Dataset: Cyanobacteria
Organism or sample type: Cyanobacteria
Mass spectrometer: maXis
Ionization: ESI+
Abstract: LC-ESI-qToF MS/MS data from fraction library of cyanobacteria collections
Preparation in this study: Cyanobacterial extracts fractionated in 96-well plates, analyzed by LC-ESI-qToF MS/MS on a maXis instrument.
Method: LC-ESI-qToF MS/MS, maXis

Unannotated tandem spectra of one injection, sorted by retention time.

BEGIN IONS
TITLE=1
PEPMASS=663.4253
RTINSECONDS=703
147.087 7
148.088 7
158.964 23
173.073 6
226.950 21
243.079 6
252.875 8
294.932 6
307.097 6
320.871 6
321.292 6
327.076 12
355.158 6
362.925 26
363.940 7
383.138 29
384.132 9
427.313 7
430.914 15
439.199 72
439.258 6
440.207 32
482.254 6
495.263 100
496.264 48
497.269 16
498.916 10
526.287 11
551.323 38
595.381 11
607.313 6
607.390 36
607.445 10
608.395 20
609.401 16
661.458 7
END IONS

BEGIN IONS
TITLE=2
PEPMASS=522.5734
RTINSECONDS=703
113.126 22
182.889 20
184.887 17
240.266 21
242.245 19
252.890 20
254.058 25
256.726 19
265.169 19
270.315 100
271.199 26
304.990 22
309.917 18
312.199 26
331.855 19
357.141 20
362.923 20
377.243 21
388.852 38
436.496 19
453.156 22
454.258 19
457.306 19
464.513 22
465.509 21
473.825 19
485.279 20
486.762 19
501.334 19
515.520 19
518.561 22
519.315 25
520.375 21
520.581 47
520.789 23
520.849 20
END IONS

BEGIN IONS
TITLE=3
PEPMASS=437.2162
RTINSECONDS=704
148.010 40
149.027 45
165.013 43
175.093 49
184.892 27
202.771 48
217.098 39
233.104 46
285.987 48
320.868 56
321.860 92
335.210 36
349.119 44
370.171 44
397.231 51
399.205 39
432.401 40
434.212 46
434.286 100
435.229 99
END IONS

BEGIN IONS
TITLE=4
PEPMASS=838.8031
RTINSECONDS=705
135.099 4
144.078 4
158.965 8
172.114 5
172.979 4
173.078 100
173.161 5
174.081 7
174.129 6
174.154 5
174.953 5
175.084 7
177.144 7
179.111 4
179.143 4
226.952 52
265.962 5
304.977 5
362.923 10
430.911 9
431.934 5
458.941 4
481.197 4
498.899 7
504.843 4
566.889 22
634.874 7
687.447 4
700.779 4
702.865 16
703.854 6
772.481 9
END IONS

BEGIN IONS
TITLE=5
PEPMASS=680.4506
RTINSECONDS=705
226.957 7
363.174 5
383.145 6
384.136 4
439.200 31
440.203 8
495.263 100
496.271 31
497.277 6
551.327 28
552.329 10
553.330 5
607.386 9
608.389 6
613.337 7
663.453 92
664.453 44
665.458 13
666.452 4
677.492 5
END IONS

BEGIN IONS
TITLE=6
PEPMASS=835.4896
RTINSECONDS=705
158.966 5
171.059 6
173.079 100
174.080 5
174.122 4
226.951 43
362.927 6
430.913 6
498.900 5
566.883 12
634.873 9
635.889 4
685.439 7
702.864 7
770.860 4
END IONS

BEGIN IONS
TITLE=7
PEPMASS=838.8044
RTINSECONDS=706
173.078 100
174.083 13
175.081 8
176.141 7
177.139 7
179.029 5
200.955 5
226.952 68
227.953 11
262.870 5
285.060 4
294.941 19
300.906 5
300.948 6
308.082 5
325.068 4
330.107 5
362.925 29
401.929 4
427.871 5
430.913 6
498.903 12
503.182 4
507.271 4
566.889 14
605.408 4
614.112 4
634.874 7
656.884 4
663.471 6
685.426 5
702.872 16
703.874 6
770.848 8
771.916 5
772.482 6
END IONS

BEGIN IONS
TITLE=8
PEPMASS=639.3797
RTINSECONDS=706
158.962 54
185.079 44
200.947 56
205.113 56
215.089 49
226.956 51
227.124 53
227.956 57
243.231 52
282.311 68
283.322 44
287.164 70
294.102 64
312.302 59
333.962 58
362.932 90
363.926 63
366.970 57
369.154 51
376.220 72
401.915 43
419.235 49
430.918 49
439.150 100
507.132 43
518.925 44
532.579 60
553.112 44
567.376 53
569.319 81
573.141 46
607.393 51
637.328 49
637.421 49
637.487 47
637.568 58
END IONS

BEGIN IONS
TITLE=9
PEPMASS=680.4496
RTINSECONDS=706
158.962 4
439.203 32
440.208 4
495.265 100
496.271 21
551.328 27
552.330 13
553.335 7
607.393 11
608.394 11
663.453 78
664.455 38
665.464 12
END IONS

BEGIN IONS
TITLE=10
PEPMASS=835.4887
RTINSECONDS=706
158.963 17
173.079 100
174.080 17
226.952 56
362.925 14
430.916 8
565.254 4
566.890 16
567.931 4
634.880 4
685.438 9
702.866 5
770.862 8
771.481 5
771.584 4
833.520 5
END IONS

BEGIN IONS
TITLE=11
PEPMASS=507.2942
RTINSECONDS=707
133.087 51
141.053 39
158.965 54
200.990 47
221.141 42
226.952 41
232.974 41
244.288 49
265.966 46
297.176 41
302.179 43
310.932 45
317.154 46
356.349 47
367.889 41
403.261 53
411.949 55
421.217 66
437.237 83
438.251 75
438.308 41
439.233 43
441.296 100
442.295 56
446.345 40
459.222 47
470.328 45
475.301 53
476.291 56
480.718 50
496.800 54
504.424 40
504.813 40
505.309 70
505.422 46
505.511 44
END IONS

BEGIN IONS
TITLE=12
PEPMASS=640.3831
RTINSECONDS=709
122.096 83
155.067 46
163.000 42
165.019 48
196.878 41
198.980 43
199.098 45
222.089 41
226.954 43
265.965 42
270.984 43
284.254 45
289.090 55
300.990 44
301.175 84
341.340 41
347.190 59
364.926 47
371.879 41
375.196 43
437.153 69
459.297 50
460.291 51
498.911 43
551.887 42
569.318 78
570.320 59
575.375 45
596.996 45
606.590 52
624.789 43
637.323 44
637.399 100
637.446 74
638.333 63
638.402 66
END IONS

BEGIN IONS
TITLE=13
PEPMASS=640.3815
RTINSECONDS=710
90.976 42
105.089 49
122.095 44
139.072 40
157.103 45
158.965 81
189.083 38
203.072 41
226.949 47
259.093 39
265.961 36
272.154 40
294.277 37
311.298 39
333.945 35
352.805 52
364.922 39
373.027 39
388.252 37
402.982 37
481.352 39
498.906 39
503.660 46
504.957 37
507.119 36
520.568 37
556.230 37
569.314 100
570.321 65
575.365 36
583.673 37
593.582 41
609.402 50
627.607 35
637.381 56
637.654 39
END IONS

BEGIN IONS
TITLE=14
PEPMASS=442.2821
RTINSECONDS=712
49.022 50
122.094 64
171.004 100
227.085 58
265.958 61
273.150 84
275.110 65
287.151 55
289.188 59
303.936 59
304.901 53
317.161 53
353.833 58
379.300 64
406.714 65
415.142 55
439.188 47
439.225 57
439.270 50
END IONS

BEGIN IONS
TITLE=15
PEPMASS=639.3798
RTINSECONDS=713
149.054 22
151.031 21
158.967 38
163.000 22
189.124 26
199.056 26
200.953 25
222.133 22
226.948 34
265.962 68
266.019 22
268.306 26
271.160 23
283.265 36
287.170 40
299.134 21
333.941 22
336.327 23
362.932 22
363.918 24
436.962 25
494.562 22
497.280 68
503.164 22
520.583 23
536.799 28
569.003 21
569.310 100
570.318 29
594.638 28
613.308 24
621.642 22
636.216 22
636.462 23
637.390 41
637.606 23
END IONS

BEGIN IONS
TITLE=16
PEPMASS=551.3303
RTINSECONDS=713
129.060 26
186.090 24
212.029 21
214.112 25
217.104 25
228.951 23
242.291 25
254.283 24
256.102 28
256.252 22
257.263 21
265.954 23
266.279 29
284.327 26
287.147 24
308.963 26
345.014 22
345.910 29
383.240 21
408.453 21
418.930 23
466.287 21
481.261 100
482.264 52
482.303 25
492.549 37
495.288 25
501.803 22
503.250 34
504.249 27
508.548 30
509.393 31
510.548 28
534.598 23
548.250 21
549.320 24
END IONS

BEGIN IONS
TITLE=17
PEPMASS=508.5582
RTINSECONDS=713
127.040 57
141.055 41
217.114 47
233.865 39
243.054 47
253.868 37
258.273 37
265.962 47
270.318 44
271.148 62
282.312 44
289.127 37
302.173 44
306.947 49
336.930 39
372.984 37
373.212 44
381.150 50
381.187 39
421.214 37
424.158 43
437.234 96
438.237 79
441.290 41
459.212 38
470.332 61
475.296 41
481.263 37
505.335 56
505.573 44
505.819 34
506.311 40
506.554 100
END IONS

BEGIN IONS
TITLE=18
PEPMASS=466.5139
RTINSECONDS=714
122.034 14
149.024 20
159.971 15
167.008 13
226.951 25
242.288 38
243.122 14
253.135 13
265.962 78
269.131 13
271.143 13
273.143 14
275.159 16
293.179 17
312.326 13
329.138 15
331.084 15
342.192 14
349.857 15
360.138 15
381.155 18
401.009 17
408.432 14
430.926 14
448.453 15
463.279 71
463.780 100
464.234 14
464.305 64
464.780 19
465.007 14
END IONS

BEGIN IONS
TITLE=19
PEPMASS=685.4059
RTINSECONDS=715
129.986 5
157.120 7
174.937 7
189.085 5
200.949 6
205.087 5
214.974 5
224.984 6
226.951 13
245.106 6
265.961 7
331.178 7
345.018 6
355.106 6
401.926 6
431.971 5
486.911 6
492.209 5
538.579 5
570.375 5
597.326 6
598.848 5
599.031 5
614.347 5
616.732 5
665.404 5
666.636 6
671.512 6
681.622 6
682.377 5
682.537 5
683.434 100
683.586 5
683.906 5
END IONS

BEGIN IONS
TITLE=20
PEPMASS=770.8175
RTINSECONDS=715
108.080 8
129.987 8
147.082 7
226.896 7
226.951 100
227.955 6
228.954 7
265.957 6
266.955 6
269.033 7
275.159 6
294.935 8
295.934 8
347.329 6
362.925 38
367.274 6
430.186 6
430.912 19
431.919 6
442.776 9
466.532 8
498.748 6
498.893 28
566.883 28
567.304 6
567.884 9
605.901 7
634.872 42
635.871 12
701.373 7
702.867 8
703.861 6
721.301 8
730.433 7
767.308 8
768.396 7
END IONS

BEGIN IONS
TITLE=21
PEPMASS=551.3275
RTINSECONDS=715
95.084 14
122.095 16
147.996 16
156.074 19
157.008 17
165.010 15
166.094 21
199.086 14
200.952 14
218.108 16
226.955 23
241.267 15
253.072 15
253.877 14
254.147 13
268.293 15
271.323 14
282.313 22
289.180 13
298.343 14
366.146 22
379.166 13
420.233 18
456.059 18
464.514 17
466.254 17
467.551 15
481.263 100
482.253 28
498.917 17
503.239 26
505.272 13
509.536 14
548.365 17
548.583 24
549.328 33
END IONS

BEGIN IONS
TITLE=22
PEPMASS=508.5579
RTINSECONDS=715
134.023 50
158.965 50
171.063 57
184.105 46
186.894 43
187.060 43
214.117 47
226.946 47
248.172 48
256.291 48
259.111 54
265.958 40
293.208 40
304.889 47
308.333 42
331.174 56
342.365 40
374.164 47
411.180 46
412.226 57
421.223 47
425.201 51
436.180 62
437.211 40
438.241 84
439.157 40
441.294 50
443.225 42
460.235 47
470.357 42
492.531 50
495.252 47
505.272 96
505.352 54
505.523 53
506.558 100
END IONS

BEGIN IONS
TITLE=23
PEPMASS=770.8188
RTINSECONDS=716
132.825 8
158.964 32
223.196 8
226.950 100
227.957 10
228.954 9
229.967 7
242.933 7
254.947 8
283.066 9
292.974 8
294.939 14
318.867 10
349.949 8
362.925 20
403.240 8
404.940 8
418.924 8
430.913 67
441.267 9
486.393 9
494.561 7
498.903 47
500.910 8
503.757 12
566.891 15
567.884 8
599.559 9
605.911 8
634.864 38
636.889 7
702.860 12
706.718 9
766.565 7
768.489 8
768.964 8
END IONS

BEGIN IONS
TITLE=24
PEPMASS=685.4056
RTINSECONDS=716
90.985 8
158.963 11
171.060 7
178.991 8
197.981 6
216.923 10
226.949 12
251.198 8
257.099 6
265.964 10
271.077 6
271.154 6
283.170 7
299.209 6
304.955 6
342.744 7
361.204 6
362.924 15
365.807 6
430.917 12
460.938 8
492.059 8
495.283 6
495.569 6
551.847 7
599.330 6
614.974 6
616.292 6
617.251 6
617.459 6
643.374 6
677.098 7
681.421 8
683.429 100
683.530 7
683.627 9
END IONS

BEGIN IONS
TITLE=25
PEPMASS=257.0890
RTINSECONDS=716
172.961 84
189.089 93
196.079 98
213.015 100
215.257 82
227.156 87
255.160 76
END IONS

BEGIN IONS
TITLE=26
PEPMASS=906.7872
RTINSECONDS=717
158.965 14
226.950 100
227.953 13
245.096 11
265.961 14
294.934 18
320.863 9
362.926 28
393.905 9
401.945 17
402.947 9
430.912 36
430.990 10
452.520 10
469.919 17
494.564 20
547.944 9
566.880 29
576.952 9
605.889 11
607.910 9
633.355 9
634.873 41
636.871 9
666.805 9
681.569 9
700.788 10
702.864 35
702.960 10
768.802 9
770.844 36
838.840 18
840.925 10
903.560 40
903.749 9
904.566 43
END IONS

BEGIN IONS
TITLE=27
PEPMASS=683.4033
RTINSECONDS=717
150.126 47
158.965 100
217.039 54
217.077 47
221.963 51
226.950 67
228.141 86
243.929 54
246.116 56
252.268 47
265.962 83
273.135 54
301.969 56
305.160 57
305.184 96
309.889 48
362.915 79
383.141 46
396.251 48
408.363 54
409.148 46
430.912 47
457.278 47
459.780 47
492.548 47
523.598 53
551.916 54
560.224 47
566.884 53
596.345 68
613.339 47
614.347 82
660.887 46
663.448 57
676.755 46
680.966 57
END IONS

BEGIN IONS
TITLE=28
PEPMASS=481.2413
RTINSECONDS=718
121.066 28
130.000 34
163.022 32
174.932 49
197.225 37
197.978 33
229.101 33
230.927 32
254.285 100
268.295 62
275.182 30
294.173 29
303.105 30
331.855 35
344.932 31
378.933 53
384.205 32
384.279 38
393.202 38
395.131 31
411.228 29
412.290 32
417.137 36
441.293 71
442.299 83
443.328 30
451.225 30
478.316 35
478.728 38
479.242 25
479.285 62
479.325 35
479.543 54
END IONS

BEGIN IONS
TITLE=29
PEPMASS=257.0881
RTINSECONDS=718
111.080 61
173.125 80
187.063 71
189.044 60
189.093 70
211.133 100
231.081 51
239.144 57
253.927 57
255.143 53
END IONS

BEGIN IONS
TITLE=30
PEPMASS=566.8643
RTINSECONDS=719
56.923 8
90.976 6
158.964 31
160.971 5
180.964 5
197.970 6
226.951 83
228.957 6
245.087 7
265.964 5
270.311 6
284.293 7
291.123 7
291.891 6
294.937 10
362.925 100
364.252 5
381.421 9
430.915 41
432.980 6
463.741 6
468.178 7
483.886 6
495.868 6
510.561 6
510.610 6
522.548 8
522.601 6
529.835 7
535.264 5
542.327 6
548.579 6
563.576 7
564.501 6
564.608 17
565.356 8
END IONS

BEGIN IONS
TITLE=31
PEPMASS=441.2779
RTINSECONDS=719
130.992 54
158.962 47
226.946 43
243.122 41
270.315 57
283.304 47
299.165 55
304.976 52
315.118 45
315.167 45
343.781 47
345.118 63
371.213 38
372.169 46
383.274 55
399.252 39
413.298 43
422.198 43
438.148 41
438.238 100
439.231 90
439.337 83
END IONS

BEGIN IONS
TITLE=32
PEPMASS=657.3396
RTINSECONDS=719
122.093 28
129.991 29
158.959 33
158.969 29
178.978 31
210.042 31
226.952 100
234.937 27
252.878 57
253.059 27
257.266 23
265.960 24
316.175 32
352.900 28
353.259 26
429.319 26
430.896 28
433.221 29
434.871 24
453.186 25
454.971 27
490.890 29
518.915 26
519.967 28
524.784 28
524.820 28
525.300 31
571.222 33
589.364 28
599.530 27
637.571 25
640.489 24
654.376 26
655.398 26
655.496 54
655.557 29
END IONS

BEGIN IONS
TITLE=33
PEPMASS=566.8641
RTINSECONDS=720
114.128 7
132.083 7
135.004 7
156.986 7
158.967 45
226.951 100
227.956 8
237.035 7
254.288 7
256.260 8
265.963 9
282.317 9
284.301 8
289.249 10
294.939 21
315.144 7
362.923 75
363.929 20
365.070 8
430.919 42
458.931 7
464.513 9
471.931 7
478.528 7
510.558 8
520.577 7
522.556 9
523.570 8
524.571 7
529.822 7
530.330 9
530.831 10
531.331 9
534.413 7
563.562 7
565.287 11
END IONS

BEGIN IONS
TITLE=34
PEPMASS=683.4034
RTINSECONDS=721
134.018 31
158.967 31
167.011 28
197.979 35
200.953 28
226.950 100
283.261 34
295.189 35
300.990 29
305.179 28
306.167 31
308.910 45
341.019 33
345.185 32
430.212 30
433.247 36
439.204 36
455.295 28
479.144 28
492.537 31
495.573 31
532.317 42
550.601 33
552.317 37
599.473 29
600.901 36
613.344 30
613.422 39
650.417 31
663.450 35
664.438 34
668.942 31
679.435 52
680.419 30
681.457 33
681.749 36
END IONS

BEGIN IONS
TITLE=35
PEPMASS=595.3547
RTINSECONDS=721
124.081 27
158.964 44
172.064 23
174.086 28
187.069 20
215.087 22
217.099 22
226.949 100
253.073 20
254.301 22
268.297 28
270.283 25
271.160 24
282.318 56
284.291 28
294.185 22
294.944 28
297.296 22
311.290 22
320.862 22
324.946 19
347.181 23
362.926 52
390.848 21
399.326 21
415.300 21
430.914 33
436.834 28
510.270 21
525.290 72
528.266 24
538.588 33
547.272 26
562.391 23
576.635 20
593.644 22
END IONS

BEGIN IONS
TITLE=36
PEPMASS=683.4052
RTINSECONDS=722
107.965 27
132.984 28
158.966 62
226.953 100
243.949 27
251.152 30
257.081 33
262.171 31
265.961 37
272.000 27
282.321 42
297.276 29
310.890 27
310.985 30
315.176 27
325.054 30
327.265 27
362.924 27
391.187 38
411.206 29
412.907 35
430.916 83
463.242 27
477.304 29
480.959 27
521.591 34
541.329 29
549.206 28
551.317 36
588.535 35
613.335 48
617.363 34
632.133 29
663.445 35
679.560 29
681.495 31
END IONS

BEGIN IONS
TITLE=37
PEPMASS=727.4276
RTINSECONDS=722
95.090 17
106.947 17
149.015 17
158.965 20
206.124 16
223.135 18
226.952 31
227.956 15
231.056 18
243.176 19
252.881 30
257.065 15
303.214 16
309.166 15
320.870 23
345.019 17
352.901 18
410.322 22
420.880 34
426.941 20
431.807 15
431.931 17
450.230 15
452.103 18
496.292 20
520.923 16
524.851 19
529.008 15
537.252 15
589.859 15
640.044 18
657.372 19
663.339 17
663.426 16
685.434 100
686.433 52
END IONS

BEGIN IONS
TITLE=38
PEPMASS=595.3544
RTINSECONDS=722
113.059 39
120.988 39
159.138 35
173.082 42
217.108 33
226.952 82
256.291 32
284.294 48
284.352 37
289.120 32
292.239 34
294.943 33
333.956 36
362.923 64
389.889 33
427.862 37
437.225 39
446.000 42
455.300 36
460.914 39
462.035 34
492.553 37
509.277 40
525.286 83
526.281 100
538.585 53
539.594 47
550.653 33
551.583 34
552.294 39
552.593 39
556.455 33
562.307 34
571.310 37
592.640 54
593.483 43
END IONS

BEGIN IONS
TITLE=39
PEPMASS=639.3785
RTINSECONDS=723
136.107 32
158.964 64
159.968 33
216.083 39
226.953 43
227.962 33
228.961 38
246.106 37
282.309 29
296.991 31
300.991 30
301.170 40
303.010 35
310.318 30
311.291 36
336.369 33
362.933 91
363.941 33
367.078 29
377.148 34
397.996 31
431.919 28
437.218 30
473.334 30
513.302 36
537.581 32
541.839 37
558.566 28
561.326 33
566.890 30
569.315 100
570.892 42
591.263 28
608.878 42
635.095 30
636.404 28
END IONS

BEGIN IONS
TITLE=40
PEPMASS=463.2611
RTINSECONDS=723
120.987 23
149.023 20
158.964 52
190.090 18
214.255 23
223.903 18
226.953 92
239.093 25
241.265 20
242.288 74
243.170 20
257.957 19
270.326 45
316.174 19
319.221 24
326.881 21
331.115 27
341.355 19
345.209 24
382.190 24
393.215 100
414.754 21
421.342 19
457.239 22
460.292 37
460.798 24
461.193 22
461.334 20
END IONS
